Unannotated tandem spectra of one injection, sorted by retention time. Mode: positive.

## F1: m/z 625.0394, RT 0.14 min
high, above 30% of base peak	622.0289
mid, 5-30%	623.0315,540.0059

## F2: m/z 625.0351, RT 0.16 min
high, above 30% of base peak	622.0287
mid, 5-30%	623.0316,540.0056
low, below 5%	558.0162,477.9890

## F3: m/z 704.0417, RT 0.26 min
high, above 30% of base peak	644.0115
mid, 5-30%	685.9692,645.0069

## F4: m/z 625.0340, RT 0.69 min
high, above 30% of base peak	622.0288
mid, 5-30%	623.0318,540.0052
low, below 5%	477.9899

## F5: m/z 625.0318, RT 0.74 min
high, above 30% of base peak	622.0290
mid, 5-30%	623.0324,540.0054
low, below 5%	558.0179,477.9889

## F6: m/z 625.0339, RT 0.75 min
high, above 30% of base peak	622.0288
mid, 5-30%	623.0321,540.0063
low, below 5%	558.0161,477.9890

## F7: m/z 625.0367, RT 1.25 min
high, above 30% of base peak	622.0294
mid, 5-30%	623.0322,540.0061
low, below 5%	477.9899

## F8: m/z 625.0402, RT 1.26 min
high, above 30% of base peak	622.0287
mid, 5-30%	623.0315,540.0063
low, below 5%	477.9890

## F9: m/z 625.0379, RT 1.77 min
high, above 30% of base peak	622.0291
mid, 5-30%	623.0322,540.0065
low, below 5%	477.9903

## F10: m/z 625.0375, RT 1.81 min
high, above 30% of base peak	622.0287
mid, 5-30%	623.0324,540.0055
low, below 5%	558.0172,477.9890

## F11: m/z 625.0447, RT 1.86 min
high, above 30% of base peak	622.0289
mid, 5-30%	623.0314,540.0060
low, below 5%	558.0167,477.9891

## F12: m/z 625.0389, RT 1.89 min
high, above 30% of base peak	622.0292
mid, 5-30%	623.0321,540.0062
low, below 5%	477.9908

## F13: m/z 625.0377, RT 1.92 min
high, above 30% of base peak	622.0293
mid, 5-30%	623.0323,540.0061
low, below 5%	558.0168,477.9891

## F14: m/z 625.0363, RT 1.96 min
high, above 30% of base peak	622.0291
mid, 5-30%	623.0319,540.0058
low, below 5%	477.9890

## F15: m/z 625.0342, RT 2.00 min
high, above 30% of base peak	622.0292
mid, 5-30%	623.0322,540.0060
low, below 5%	558.0167,477.9887

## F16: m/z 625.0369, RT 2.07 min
high, above 30% of base peak	622.0289
mid, 5-30%	623.0314,540.0054,477.9888
low, below 5%	558.0171

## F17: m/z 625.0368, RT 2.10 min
high, above 30% of base peak	622.0285
mid, 5-30%	623.0315,540.0052
low, below 5%	477.9890

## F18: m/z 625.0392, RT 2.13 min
high, above 30% of base peak	622.0284
mid, 5-30%	623.0318,540.0059
low, below 5%	558.0165,477.9880

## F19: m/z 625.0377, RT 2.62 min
high, above 30% of base peak	622.0290
mid, 5-30%	623.0317,540.0061
low, below 5%	558.0159,477.9892

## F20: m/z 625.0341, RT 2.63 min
high, above 30% of base peak	622.0290
mid, 5-30%	623.0319,540.0063
low, below 5%	477.9885

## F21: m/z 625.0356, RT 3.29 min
high, above 30% of base peak	622.0290
mid, 5-30%	623.0325,540.0053
low, below 5%	558.0155,477.9889

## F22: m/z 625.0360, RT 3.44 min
high, above 30% of base peak	622.0290
mid, 5-30%	623.0320,540.0065
low, below 5%	477.9894

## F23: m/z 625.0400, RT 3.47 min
high, above 30% of base peak	622.0287
mid, 5-30%	623.0317,540.0052,477.9892
low, below 5%	558.0157

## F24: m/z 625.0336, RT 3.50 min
high, above 30% of base peak	622.0293
mid, 5-30%	623.0323,540.0058

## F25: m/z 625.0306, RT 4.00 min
high, above 30% of base peak	622.0287
mid, 5-30%	623.0315,540.0060
low, below 5%	477.9888

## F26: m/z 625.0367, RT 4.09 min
high, above 30% of base peak	622.0288
mid, 5-30%	623.0313,540.0059
low, below 5%	558.0166,477.9898

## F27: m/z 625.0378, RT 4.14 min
high, above 30% of base peak	622.0291
mid, 5-30%	623.0318,540.0056
low, below 5%	477.9894

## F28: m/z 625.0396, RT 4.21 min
high, above 30% of base peak	622.0283
mid, 5-30%	623.0314,540.0059
low, below 5%	558.0168,477.9886

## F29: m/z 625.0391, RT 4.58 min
high, above 30% of base peak	622.0287
mid, 5-30%	623.0314,540.0062
low, below 5%	558.0164,477.9889

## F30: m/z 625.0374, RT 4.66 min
high, above 30% of base peak	622.0291
mid, 5-30%	623.0316,540.0057
low, below 5%	558.0156,477.9890

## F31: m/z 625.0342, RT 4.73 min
high, above 30% of base peak	622.0289
mid, 5-30%	623.0321,540.0063
low, below 5%	558.0175,477.9895

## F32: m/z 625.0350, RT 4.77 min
high, above 30% of base peak	622.0288
mid, 5-30%	623.0323,540.0058
low, below 5%	558.0172

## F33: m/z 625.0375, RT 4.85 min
high, above 30% of base peak	622.0289
mid, 5-30%	623.0317,540.0065
low, below 5%	558.0163,477.9894

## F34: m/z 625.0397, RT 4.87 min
high, above 30% of base peak	622.0289
mid, 5-30%	623.0319,540.0063
low, below 5%	477.9900

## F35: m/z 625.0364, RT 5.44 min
high, above 30% of base peak	622.0290
mid, 5-30%	623.0314,540.0060

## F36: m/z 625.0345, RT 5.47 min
high, above 30% of base peak	622.0288
mid, 5-30%	623.0321,540.0063
low, below 5%	477.9881

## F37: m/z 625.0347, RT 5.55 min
high, above 30% of base peak	622.0289
mid, 5-30%	623.0312,540.0055
low, below 5%	558.0160

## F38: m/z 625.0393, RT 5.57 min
high, above 30% of base peak	622.0290
mid, 5-30%	623.0312,540.0054
low, below 5%	558.0151,477.9884

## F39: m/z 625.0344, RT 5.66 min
high, above 30% of base peak	622.0289
mid, 5-30%	623.0322,540.0059
low, below 5%	477.9902

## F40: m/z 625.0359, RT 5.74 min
high, above 30% of base peak	622.0289
mid, 5-30%	623.0316,540.0052

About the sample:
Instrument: maXis
Sample: blank or medium control
Study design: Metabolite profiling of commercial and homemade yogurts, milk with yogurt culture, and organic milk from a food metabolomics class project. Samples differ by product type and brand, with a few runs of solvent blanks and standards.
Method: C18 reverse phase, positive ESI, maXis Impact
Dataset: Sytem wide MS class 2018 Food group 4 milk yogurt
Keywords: yogurt, milk, food, GFOP
